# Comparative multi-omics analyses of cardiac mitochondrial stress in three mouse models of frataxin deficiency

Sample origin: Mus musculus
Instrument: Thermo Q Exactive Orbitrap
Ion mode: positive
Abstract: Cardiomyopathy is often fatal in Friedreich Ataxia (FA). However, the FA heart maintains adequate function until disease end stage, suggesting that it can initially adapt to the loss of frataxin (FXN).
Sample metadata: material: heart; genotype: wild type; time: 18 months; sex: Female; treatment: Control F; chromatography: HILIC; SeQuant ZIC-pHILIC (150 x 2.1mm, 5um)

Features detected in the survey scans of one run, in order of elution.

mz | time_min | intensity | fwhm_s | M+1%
331.002 | 6.70 | 3.2e4 | 28 | -
250.080 | 6.72 | 7.9e4 | 18 | -
284.147 | 6.72 | 4.4e4 | 10 | -
254.996 | 6.72 | 3.6e4 | 11 | -
293.054 | 6.74 | 8.4e4 | 10 | -
244.111 | 6.74 | 8.3e4 | 11 | -
140.070 | 6.74 | 4.9e4 | 9 | -
334.081 | 6.74 | 4.4e4 | 10 | -
156.102 | 6.74 | 4.1e4 | 32 | -
204.995 | 6.74 | 3.7e4 | 26 | -
148.994 | 6.74 | 3.6e4 | 31 | -
206.040 | 6.74 | 3.5e4 | 10 | -
141.066 | 6.76 | 2.4e5 | 13 | -
256.097 | 6.76 | 1.4e5 | 9 | -
122.547 | 6.76 | 8.3e4 | 6 | -
203.223 | 6.76 | 6.5e4 | 14 | -
312.192 | 6.76 | 5.9e4 | 60 | -
295.150 | 6.76 | 4.7e4 | 11 | -
196.004 | 6.76 | 3.7e4 | 26 | -
107.049 | 6.76 | 3.7e4 | 6 | -
379.994 | 6.76 | 3.5e4 | 18 | -
220.118 | 6.76 | 3.4e4 | 14 | -
210.050 | 6.78 | 3.3e5 | 14 | -
118.065 | 6.78 | 3.1e5 | 14 | 11
255.091 | 6.78 | 1.3e5 | 13 | -
185.165 | 6.78 | 1.1e5 | 44 | -
98.058 | 6.78 | 9.8e4 | 14 | -
134.129 | 6.78 | 7.5e4 | 10 | -
131.049 | 6.78 | 7.2e4 | 11 | -
162.055 | 6.78 | 5.2e4 | 34 | -
323.040 | 6.78 | 5.0e4 | 31 | -
240.065 | 6.78 | 4.9e4 | 25 | -
179.126 | 6.78 | 4.6e4 | 15 | -
320.206 | 6.78 | 4.1e4 | 5 | -
198.011 | 6.78 | 4.0e4 | 22 | -
146.980 | 6.78 | 3.5e4 | 22 | -
349.070 | 6.78 | 3.3e4 | 9 | -
174.113 | 6.78 | 3.3e4 | 25 | -
304.223 | 6.80 | 3.4e5 | 11 | -
144.081 | 6.80 | 3.2e5 | 13 | 10
264.054 | 6.80 | 2.3e5 | 13 | -
164.092 | 6.80 | 2.2e5 | 11 | -
286.086 | 6.80 | 1.6e5 | 13 | -
305.081 | 6.80 | 1.4e5 | 14 | -
369.112 | 6.80 | 9.3e4 | 11 | -
180.102 | 6.80 | 8.2e4 | 39 | -
167.083 | 6.80 | 7.6e4 | 13 | -
330.037 | 6.80 | 7.2e4 | 14 | -
245.059 | 6.80 | 6.5e4 | 11 | -
179.995 | 6.80 | 5.4e4 | 20 | -
352.061 | 6.80 | 4.3e4 | 10 | -
154.061 | 6.80 | 4.1e4 | 34 | -
145.134 | 6.80 | 3.3e4 | 34 | -
207.113 | 6.82 | 2.8e5 | 14 | -
185.092 | 6.82 | 2.3e5 | 11 | -
289.103 | 6.82 | 1.9e5 | 13 | 25
286.036 | 6.82 | 1.8e5 | 14 | -
327.063 | 6.82 | 1.6e5 | 14 | -
190.086 | 6.82 | 1.2e5 | 14 | -
103.054 | 6.82 | 1.2e5 | 13 | -
311.085 | 6.82 | 1.0e5 | 13 | -
410.139 | 6.82 | 8.7e4 | 10 | -
192.102 | 6.82 | 7.2e4 | 14 | -
328.223 | 6.82 | 6.2e4 | 15 | -
148.982 | 6.82 | 5.9e4 | 13 | -
761.220 | 6.82 | 4.8e4 | 34 | -
686.201 | 6.82 | 4.6e4 | 31 | -
252.086 | 6.82 | 4.5e4 | 5 | -
263.031 | 6.82 | 4.4e4 | 14 | -
473.096 | 6.82 | 4.0e4 | 9 | -
170.081 | 6.82 | 3.9e4 | 23 | -
175.119 | 6.82 | 3.7e4 | 8 | -
413.155 | 6.82 | 3.6e4 | 8 | -
371.053 | 6.82 | 3.5e4 | 9 | -
303.018 | 6.82 | 3.3e4 | 10 | -
149.060 | 6.84 | 1.7e5 | 19 | -
116.107 | 6.84 | 1.7e5 | 20 | -
166.080 | 6.84 | 1.2e5 | 10 | -
391.094 | 6.84 | 1.1e5 | 11 | -
368.039 | 6.84 | 8.2e4 | 13 | -
137.059 | 6.84 | 7.4e4 | 34 | -
164.071 | 6.84 | 7.1e4 | 25 | -
161.071 | 6.84 | 6.7e4 | 33 | -
316.223 | 6.84 | 6.4e4 | 9 | -
126.022 | 6.84 | 5.3e4 | 39 | -
227.139 | 6.84 | 4.5e4 | 10 | -
235.154 | 6.84 | 3.8e4 | 24 | -
118.123 | 6.87 | 3.6e5 | 19 | -
178.123 | 6.87 | 3.4e5 | 41 | -
207.078 | 6.87 | 1.5e5 | 15 | -
131.118 | 6.87 | 7.0e4 | 36 | -
159.157 | 6.87 | 5.9e4 | 36 | -
290.207 | 6.87 | 4.7e4 | 11 | -
203.103 | 6.87 | 4.2e4 | 8 | -
176.107 | 6.87 | 4.2e4 | 11 | -
611.184 | 6.87 | 4.1e4 | 13 | -
120.056 | 6.89 | 1.1e5 | 38 | -
305.226 | 6.89 | 6.3e4 | 9 | -
242.053 | 6.89 | 5.8e4 | 24 | -
183.024 | 6.89 | 4.8e4 | 36 | -
262.982 | 6.91 | 1.2e5 | 38 | -
136.022 | 6.91 | 9.9e4 | 91 | -
184.003 | 6.91 | 7.2e4 | 23 | -
223.052 | 6.91 | 6.6e4 | 19 | -
297.007 | 6.91 | 5.6e4 | 22 | -
84.057 | 6.93 | 7.0e4 | 9 | -
279.191 | 6.95 | 4.3e5 | 10 | -
205.136 | 6.95 | 2.4e5 | 11 | -
204.083 | 6.95 | 1.4e5 | 5 | -
384.093 | 6.95 | 1.2e5 | 9 | -
128.953 | 6.95 | 1.0e5 | 32 | -
198.169 | 6.95 | 3.7e4 | 12 | -
102.091 | 6.97 | 2.2e5 | 14 | -
444.270 | 6.97 | 1.2e5 | 12 | -
106.086 | 6.97 | 9.3e4 | 12 | -
176.066 | 6.99 | 2.1e5 | 10 | -
277.101 | 6.99 | 2.0e5 | 12 | -
433.274 | 6.99 | 1.9e5 | 16 | -
225.030 | 6.99 | 1.9e5 | 26 | -
632.336 | 6.99 | 1.7e5 | 6 | -
302.091 | 6.99 | 1.7e5 | 14 | -
102.034 | 6.99 | 1.3e5 | 9 | -
610.355 | 6.99 | 9.5e4 | 6 | -
107.967 | 6.99 | 9.1e4 | 6 | -
343.117 | 7.01 | 4.7e5 | 12 | 20
82.053 | 7.01 | 3.9e5 | 164 | -
100.112 | 7.01 | 1.9e5 | 21 | -
364.151 | 7.01 | 1.7e5 | 6 | -
180.979 | 7.01 | 9.6e4 | 6 | -
271.097 | 7.03 | 3.7e5 | 12 | -
255.119 | 7.03 | 3.5e5 | 14 | -
184.064 | 7.03 | 3.3e5 | 15 | -
293.078 | 7.03 | 3.2e5 | 12 | -
167.031 | 7.03 | 3.1e5 | 15 | -
429.220 | 7.03 | 2.6e5 | 7 | -
334.054 | 7.03 | 1.4e5 | 11 | -
204.833 | 7.03 | 1.3e5 | 16 | -
208.057 | 7.03 | 1.2e5 | 10 | -
308.108 | 7.03 | 1.2e5 | 11 | -
345.187 | 7.03 | 4.3e4 | 9 | -
242.079 | 7.05 | 2.1e5 | 15 | -
342.170 | 7.05 | 2.1e5 | 7 | -
293.128 | 7.05 | 1.1e5 | 7 | -
286.113 | 7.05 | 1.1e5 | 10 | -
112.039 | 7.05 | 8.7e4 | 4 | -
418.223 | 7.05 | 7.6e4 | 6 | -
133.099 | 7.07 | 1.1e5 | 12 | -
214.091 | 7.07 | 8.8e4 | 24 | -
130.086 | 7.09 | 3.7e5 | 30 | -
132.097 | 7.09 | 1.8e5 | 6 | -
186.185 | 7.09 | 1.0e5 | 33 | -
133.108 | 7.09 | 4.3e4 | 10 | -
182.048 | 7.11 | 2.4e5 | 15 | -
102.091 | 7.11 | 1.6e5 | 11 | -
124.076 | 7.11 | 1.4e5 | 32 | -
193.155 | 7.11 | 1.2e5 | 11 | -
376.047 | 7.11 | 8.1e4 | 7 | -
134.027 | 7.11 | 3.7e4 | 9 | -
313.052 | 7.13 | 1.7e5 | 26 | -
449.059 | 7.16 | 1.2e5 | 24 | -
204.093 | 7.16 | 7.3e4 | 6 | -
164.071 | 7.16 | 7.1e4 | 10 | -
192.102 | 7.16 | 4.2e4 | 10 | -
133.134 | 7.18 | 3.2e5 | 15 | -
137.040 | 7.18 | 2.3e5 | 9 | -
156.042 | 7.18 | 2.2e5 | 15 | -
303.192 | 7.18 | 1.8e5 | 11 | -
216.143 | 7.18 | 1.1e5 | 42 | -
250.213 | 7.18 | 8.5e4 | 5 | -
581.133 | 7.18 | 8.5e4 | 15 | -
832.240 | 7.18 | 6.5e4 | 38 | -
364.245 | 7.18 | 5.1e4 | 10 | -
408.083 | 7.20 | 4.5e5 | 22 | -
635.137 | 7.20 | 2.0e5 | 16 | 27
367.056 | 7.20 | 1.3e5 | 20 | -
264.082 | 7.20 | 1.1e5 | 21 | -
118.093 | 7.20 | 1.1e5 | 10 | -
137.038 | 7.20 | 8.8e4 | 6 | -
213.160 | 7.20 | 8.7e4 | 104 | -
354.078 | 7.20 | 4.7e4 | 10 | -
351.078 | 7.20 | 4.4e4 | 19 | -
221.116 | 7.20 | 3.7e4 | 11 | -
408.149 | 7.22 | 4.0e5 | 11 | 26
299.091 | 7.22 | 3.5e5 | 15 | -
526.146 | 7.22 | 2.9e5 | 15 | -
346.234 | 7.22 | 1.6e5 | 14 | -
159.027 | 7.22 | 1.4e5 | 19 | -
283.114 | 7.22 | 1.3e5 | 12 | -
314.146 | 7.22 | 1.2e5 | 16 | -
794.226 | 7.22 | 1.2e5 | 12 | 40
169.079 | 7.22 | 9.7e4 | 103 | -
340.068 | 7.22 | 9.1e4 | 11 | -
269.107 | 7.22 | 9.1e4 | 17 | -
532.162 | 7.22 | 8.1e4 | 14 | -
420.332 | 7.22 | 7.1e4 | 11 | -
215.158 | 7.22 | 7.0e4 | 9 | -
152.057 | 7.22 | 6.4e4 | 18 | -
187.116 | 7.22 | 5.9e4 | 9 | -
235.165 | 7.24 | 3.5e5 | 10 | -
119.083 | 7.24 | 2.6e5 | 12 | -
184.097 | 7.24 | 1.9e5 | 15 | -
270.085 | 7.24 | 1.8e5 | 14 | -
181.064 | 7.24 | 1.8e5 | 11 | -
510.183 | 7.24 | 1.7e5 | 11 | -
575.125 | 7.24 | 1.6e5 | 14 | 32
160.062 | 7.24 | 1.2e5 | 11 | -
477.176 | 7.24 | 9.2e4 | 12 | -
257.081 | 7.24 | 8.7e4 | 15 | -
556.142 | 7.24 | 7.4e4 | 14 | -
778.248 | 7.24 | 6.3e4 | 7 | -
359.179 | 7.24 | 5.1e4 | 9 | -
302.109 | 7.24 | 4.6e4 | 11 | -
761.220 | 7.24 | 4.5e4 | 9 | -
144.138 | 7.24 | 4.3e4 | 99 | -
147.113 | 7.24 | 4.0e4 | 90 | -
311.127 | 7.26 | 4.1e5 | 14 | -
202.108 | 7.26 | 3.6e5 | 12 | 12
136.076 | 7.26 | 2.5e5 | 29 | -
152.107 | 7.26 | 1.9e5 | 25 | -
221.092 | 7.26 | 7.2e4 | 10 | -
800.239 | 7.26 | 6.9e4 | 9 | -
393.107 | 7.26 | 6.5e4 | 12 | -
499.157 | 7.26 | 6.2e4 | 10 | -
461.211 | 7.26 | 5.7e4 | 9 | -
154.061 | 7.26 | 5.2e4 | 15 | -
461.197 | 7.26 | 4.2e4 | 10 | -
118.090 | 7.28 | 4.4e5 | 12 | -
333.109 | 7.28 | 1.3e5 | 11 | -
119.035 | 7.28 | 9.3e4 | 14 | -
209.092 | 7.28 | 7.6e4 | 15 | -
154.072 | 7.28 | 7.4e4 | 12 | -
293.116 | 7.28 | 6.8e4 | 6 | -
172.097 | 7.28 | 6.8e4 | 14 | -
745.256 | 7.28 | 6.2e4 | 6 | -
502.158 | 7.28 | 5.7e4 | 10 | -
324.090 | 7.28 | 5.6e4 | 14 | -
154.086 | 7.28 | 5.1e4 | 7 | -
181.020 | 7.28 | 4.8e4 | 9 | -
328.145 | 7.28 | 4.7e4 | 16 | -
142.050 | 7.28 | 4.4e4 | 36 | -
137.052 | 7.30 | 2.9e5 | 10 | -
332.164 | 7.30 | 2.1e5 | 20 | -
390.162 | 7.30 | 1.7e5 | 15 | -
561.156 | 7.30 | 1.5e5 | 14 | -
365.228 | 7.30 | 1.0e5 | 10 | -
619.160 | 7.30 | 9.9e4 | 11 | -
427.077 | 7.30 | 9.0e4 | 21 | -
207.081 | 7.30 | 8.6e4 | 25 | -
409.086 | 7.30 | 7.5e4 | 20 | -
115.063 | 7.30 | 5.7e4 | 85 | -
163.050 | 7.30 | 5.2e4 | 90 | -
94.053 | 7.30 | 5.0e4 | 94 | -
137.058 | 7.30 | 4.1e4 | 17 | -
333.100 | 7.32 | 1.9e5 | 19 | -
203.103 | 7.32 | 8.6e4 | 12 | -
433.082 | 7.32 | 7.0e4 | 12 | -
292.067 | 7.32 | 6.7e4 | 17 | -
255.091 | 7.32 | 6.2e4 | 19 | -
300.095 | 7.32 | 5.9e4 | 4 | -
309.227 | 7.32 | 5.1e4 | 70 | -
536.165 | 7.32 | 5.1e4 | 10 | -
133.099 | 7.32 | 4.2e4 | 15 | -
133.076 | 7.32 | 3.9e4 | 71 | -
392.105 | 7.34 | 1.8e5 | 22 | -
372.151 | 7.34 | 5.6e4 | 10 | -
190.050 | 7.34 | 5.3e4 | 92 | -
112.076 | 7.36 | 6.2e4 | 40 | -
87.100 | 7.36 | 6.1e4 | 15 | -
161.071 | 7.36 | 5.9e4 | 86 | -
229.139 | 7.36 | 5.5e4 | 17 | -
270.131 | 7.38 | 3.3e5 | 12 | 13
327.141 | 7.38 | 3.1e5 | 32 | -
249.147 | 7.38 | 2.8e5 | 14 | -
178.134 | 7.38 | 1.0e5 | 24 | -
132.107 | 7.38 | 1.0e5 | 14 | -
400.183 | 7.38 | 8.5e4 | 10 | -
189.076 | 7.38 | 7.5e4 | 7 | -
190.155 | 7.38 | 7.5e4 | 12 | -
235.129 | 7.38 | 4.5e4 | 11 | -
134.106 | 7.38 | 4.3e4 | 9 | -
174.124 | 7.38 | 3.4e4 | 14 | -
155.045 | 7.38 | 3.3e4 | 10 | -
83.063 | 7.40 | 5.5e4 | 9 | -
520.133 | 7.40 | 4.9e4 | 8 | -
125.090 | 7.40 | 3.7e4 | 27 | -
248.160 | 7.42 | 3.2e5 | 10 | -
161.092 | 7.42 | 2.0e5 | 16 | -
430.157 | 7.42 | 1.6e5 | 13 | -
293.079 | 7.42 | 1.5e5 | 10 | -
155.054 | 7.42 | 1.2e5 | 13 | -
176.066 | 7.42 | 5.4e4 | 13 | -
239.139 | 7.42 | 5.4e4 | 77 | -
266.124 | 7.42 | 4.9e4 | 14 | -
96.064 | 7.42 | 4.3e4 | 81 | -
255.119 | 7.44 | 1.4e5 | 11 | -
271.097 | 7.44 | 1.4e5 | 11 | -
277.100 | 7.44 | 8.2e4 | 10 | -
248.113 | 7.44 | 5.3e4 | 14 | -
166.108 | 7.44 | 5.2e4 | 13 | -
241.228 | 7.44 | 4.8e4 | 93 | -
761.220 | 7.44 | 4.4e4 | 28 | -
141.102 | 7.44 | 3.8e4 | 70 | -
611.185 | 7.44 | 3.6e4 | 28 | -
202.144 | 7.44 | 3.4e4 | 28 | -
179.103 | 7.46 | 2.1e5 | 16 | -
128.107 | 7.46 | 1.1e5 | 101 | -
108.081 | 7.46 | 7.7e4 | 40 | -
334.055 | 7.46 | 6.8e4 | 11 | -
348.070 | 7.46 | 5.5e4 | 82 | -
140.071 | 7.46 | 4.4e4 | 30 | -
199.108 | 7.46 | 4.4e4 | 69 | -
200.997 | 7.46 | 3.6e4 | 6 | -
157.109 | 7.49 | 4.7e4 | 24 | -
198.168 | 7.49 | 4.0e4 | 23 | -
198.110 | 7.49 | 3.6e4 | 10 | -
212.128 | 7.51 | 2.2e5 | 23 | -
151.087 | 7.51 | 8.5e4 | 71 | -
131.118 | 7.51 | 6.1e4 | 23 | -
159.157 | 7.51 | 5.7e4 | 103 | -
177.125 | 7.51 | 4.5e4 | 10 | -
322.006 | 7.51 | 4.4e4 | 13 | -
162.076 | 7.53 | 1.4e5 | 13 | -
189.123 | 7.53 | 4.3e4 | 18 | -
338.968 | 7.53 | 4.3e4 | 13 | -
245.995 | 7.53 | 3.7e4 | 15 | -
224.979 | 7.53 | 3.4e4 | 10 | -
262.982 | 7.55 | 2.2e5 | 15 | -
339.018 | 7.55 | 1.8e5 | 39 | 13
128.954 | 7.55 | 1.1e5 | 22 | -
247.004 | 7.55 | 9.9e4 | 17 | -
462.191 | 7.55 | 5.3e4 | 14 | -
364.017 | 7.55 | 5.0e4 | 22 | -
146.980 | 7.55 | 4.6e4 | 71 | -
420.971 | 7.55 | 3.5e4 | 8 | -
183.033 | 7.55 | 3.4e4 | 23 | -
344.984 | 7.55 | 3.2e4 | 6 | -
288.033 | 7.57 | 1.2e5 | 13 | -
297.007 | 7.57 | 1.0e5 | 17 | -
379.994 | 7.57 | 8.4e4 | 15 | -
304.008 | 7.57 | 7.7e4 | 14 | -
179.995 | 7.57 | 6.8e4 | 24 | -
245.186 | 7.57 | 6.4e4 | 13 | -
254.996 | 7.57 | 5.9e4 | 33 | -
238.987 | 7.57 | 4.7e4 | 22 | -
220.971 | 7.57 | 4.0e4 | 11 | -
340.997 | 7.57 | 3.6e4 | 20 | -
83.058 | 7.57 | 3.6e4 | 35 | -
171.077 | 7.59 | 1.3e5 | 17 | -
211.996 | 7.59 | 1.1e5 | 14 | -
199.001 | 7.59 | 7.7e4 | 50 | -
297.991 | 7.59 | 7.0e4 | 42 | -
197.009 | 7.59 | 3.9e4 | 17 | -
186.995 | 7.59 | 3.7e4 | 27 | -
229.177 | 7.61 | 3.4e4 | 10 | -
178.086 | 7.64 | 8.8e4 | 15 | -
174.113 | 7.64 | 8.7e4 | 24 | -
118.123 | 7.64 | 8.0e4 | 35 | -
185.092 | 7.64 | 5.2e4 | 94 | -
164.107 | 7.66 | 5.6e4 | 32 | -
196.035 | 7.66 | 4.4e4 | 56 | -
134.071 | 7.66 | 4.0e4 | 31 | -
162.113 | 7.68 | 2.2e5 | 16 | -
223.129 | 7.68 | 2.1e5 | 19 | -
141.066 | 7.68 | 1.8e5 | 29 | -
160.037 | 7.68 | 8.5e4 | 18 | -
227.139 | 7.68 | 7.4e4 | 48 | -
196.004 | 7.68 | 4.0e4 | 77 | -
291.030 | 7.68 | 3.9e4 | 5 | -
184.073 | 7.68 | 3.8e4 | 81 | -
366.074 | 7.68 | 3.8e4 | 16 | -
367.017 | 7.68 | 3.7e4 | 10 | -
83.063 | 7.68 | 3.6e4 | 28 | -
326.040 | 7.68 | 3.3e4 | 9 | -
192.102 | 7.70 | 7.8e4 | 13 | -
307.008 | 7.70 | 6.5e4 | 14 | -
342.017 | 7.70 | 4.5e4 | 13 | -
244.049 | 7.70 | 3.7e4 | 11 | -
266.031 | 7.72 | 1.6e5 | 15 | -
342.061 | 7.72 | 1.2e5 | 19 | -
250.054 | 7.72 | 9.6e4 | 15 | -
149.019 | 7.72 | 5.3e4 | 14 | -
290.135 | 7.72 | 3.9e4 | 9 | -
113.035 | 7.72 | 3.5e4 | 17 | -
252.108 | 7.74 | 3.0e5 | 20 | 9
303.065 | 7.74 | 1.4e5 | 16 | -
249.061 | 7.74 | 1.0e5 | 18 | -
127.050 | 7.74 | 9.9e4 | 24 | -
383.087 | 7.74 | 9.1e4 | 15 | -
304.070 | 7.74 | 6.9e4 | 20 | -
326.083 | 7.74 | 6.8e4 | 16 | -
325.097 | 7.74 | 5.2e4 | 10 | -
344.092 | 7.74 | 4.9e4 | 15 | -
328.114 | 7.74 | 4.8e4 | 9 | -
284.071 | 7.74 | 4.7e4 | 13 | -
325.047 | 7.74 | 4.3e4 | 20 | -
247.067 | 7.74 | 3.4e4 | 15 | -
153.077 | 7.74 | 3.4e4 | 30 | -
234.097 | 7.76 | 8.5e4 | 18 | -
365.128 | 7.76 | 6.8e4 | 10 | -
132.081 | 7.76 | 4.7e4 | 13 | -
